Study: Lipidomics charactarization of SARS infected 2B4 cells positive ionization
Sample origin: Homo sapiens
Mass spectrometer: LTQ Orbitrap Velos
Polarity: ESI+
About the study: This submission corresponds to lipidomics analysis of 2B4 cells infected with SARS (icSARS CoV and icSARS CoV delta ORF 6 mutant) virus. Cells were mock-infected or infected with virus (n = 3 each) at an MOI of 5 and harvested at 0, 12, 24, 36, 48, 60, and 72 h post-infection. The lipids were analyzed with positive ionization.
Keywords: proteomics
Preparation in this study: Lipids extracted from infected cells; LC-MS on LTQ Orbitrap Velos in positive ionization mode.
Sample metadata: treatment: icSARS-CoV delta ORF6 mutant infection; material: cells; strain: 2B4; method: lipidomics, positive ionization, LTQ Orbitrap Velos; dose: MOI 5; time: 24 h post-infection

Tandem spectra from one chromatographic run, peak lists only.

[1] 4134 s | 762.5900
{184.0116, 100}
{184.9950, 24}
{186.0007, 10}
{577.6318, 19}

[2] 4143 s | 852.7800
{549.5654, 3}
{550.5624, 8}
{551.5739, 26}
{552.5610, 54}
{553.5341, 42}
{577.6204, 30}
{578.5840, 100}
{579.5594, 92}
{606.6052, 8}
{607.6071, 8}
{834.8503, 4}
{835.8358, 12}

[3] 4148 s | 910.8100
{282.9848, 21}
{313.2347, 8}
{564.6398, 9}
{565.6469, 9}
{579.6470, 14}
{580.6486, 20}
{625.6025, 9}
{626.5367, 24}
{627.5309, 11}
{628.6187, 19}
{649.5547, 14}
{650.5526, 100}
{651.5319, 11}
{653.5574, 7}
{654.6000, 17}
{892.8376, 16}
{893.8287, 13}
{910.8126, 67}

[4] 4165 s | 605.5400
{135.0928, 9}
{137.1101, 6}
{149.0748, 6}
{151.0758, 6}
{163.1585, 4}
{165.1927, 5}
{247.1725, 24}
{249.2080, 8}
{265.2025, 100}
{266.1978, 14}
{267.2066, 40}
{293.2640, 10}
{321.2556, 20}
{322.1862, 4}
{323.2326, 4}
{341.2682, 18}
{531.5128, 17}
{549.6049, 4}

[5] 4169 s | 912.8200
{283.0307, 21}
{289.2983, 8}
{554.6240, 12}
{564.7019, 8}
{605.7022, 10}
{606.6556, 14}
{627.5918, 38}
{628.6666, 100}
{629.6832, 11}
{630.6428, 26}
{631.5545, 11}
{651.7313, 9}
{652.5829, 61}
{655.6326, 8}
{656.6516, 21}
{814.8225, 7}
{894.9449, 59}
{895.8867, 60}

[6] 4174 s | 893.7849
{313.2169, 16}
{369.2721, 4}
{563.5798, 100}
{578.5520, 5}
{579.5605, 8}
{580.5557, 5}
{592.5715, 10}
{593.5832, 15}
{594.5656, 12}
{606.5931, 4}
{611.5682, 46}
{619.6070, 6}
{620.5997, 6}
{637.5870, 6}
{651.5640, 26}
{653.5799, 16}
{875.8567, 9}
{876.8523, 8}

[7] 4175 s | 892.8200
{564.5614, 8}
{577.5825, 13}
{578.5605, 41}
{579.5452, 41}
{590.5977, 13}
{591.5829, 39}
{592.5720, 89}
{593.5734, 100}
{603.5752, 6}
{604.5824, 24}
{605.5759, 32}
{606.5818, 15}
{607.5859, 17}
{617.5942, 7}
{618.6027, 29}
{619.5938, 40}
{875.8480, 44}
{892.8251, 9}

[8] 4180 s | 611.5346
{169.1468, 12}
{185.1541, 10}
{213.1827, 12}
{263.2433, 20}
{269.2485, 9}
{281.2868, 78}
{295.2205, 100}
{297.2690, 14}
{313.2676, 25}
{325.3638, 9}
{329.2282, 10}
{351.3820, 16}
{355.0894, 46}
{356.0451, 54}
{357.0648, 23}
{369.2869, 79}
{371.3068, 42}
{593.5812, 25}

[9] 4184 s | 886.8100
{282.9681, 9}
{537.6439, 7}
{538.5674, 25}
{539.5590, 18}
{587.6753, 5}
{589.6390, 5}
{601.5341, 5}
{602.5729, 5}
{605.6821, 5}
{612.5752, 10}
{613.5914, 12}
{626.5782, 8}
{627.5816, 8}
{629.6906, 4}
{630.5588, 4}
{868.8162, 10}
{869.8242, 100}
{886.8076, 5}

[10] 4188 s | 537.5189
{127.0836, 13}
{141.1503, 20}
{155.0882, 17}
{169.1941, 21}
{225.1991, 50}
{239.2061, 20}
{263.2445, 22}
{281.1865, 100}
{282.1408, 15}
{297.2100, 26}
{308.2893, 20}
{309.3737, 13}
{504.1003, 25}
{505.1393, 14}
{519.4949, 33}
{520.1760, 99}
{521.1195, 39}
{537.5229, 79}

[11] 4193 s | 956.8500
{603.5798, 4}
{605.6656, 6}
{606.6044, 14}
{607.5781, 16}
{629.6234, 7}
{653.6508, 3}
{654.6008, 13}
{655.6173, 16}
{656.6704, 10}
{657.6078, 24}
{673.5574, 6}
{921.9299, 4}
{939.8837, 100}

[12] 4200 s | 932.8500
{603.5662, 15}
{604.5744, 55}
{605.5704, 60}
{631.5790, 23}
{632.6083, 82}
{633.6195, 100}
{915.8423, 58}
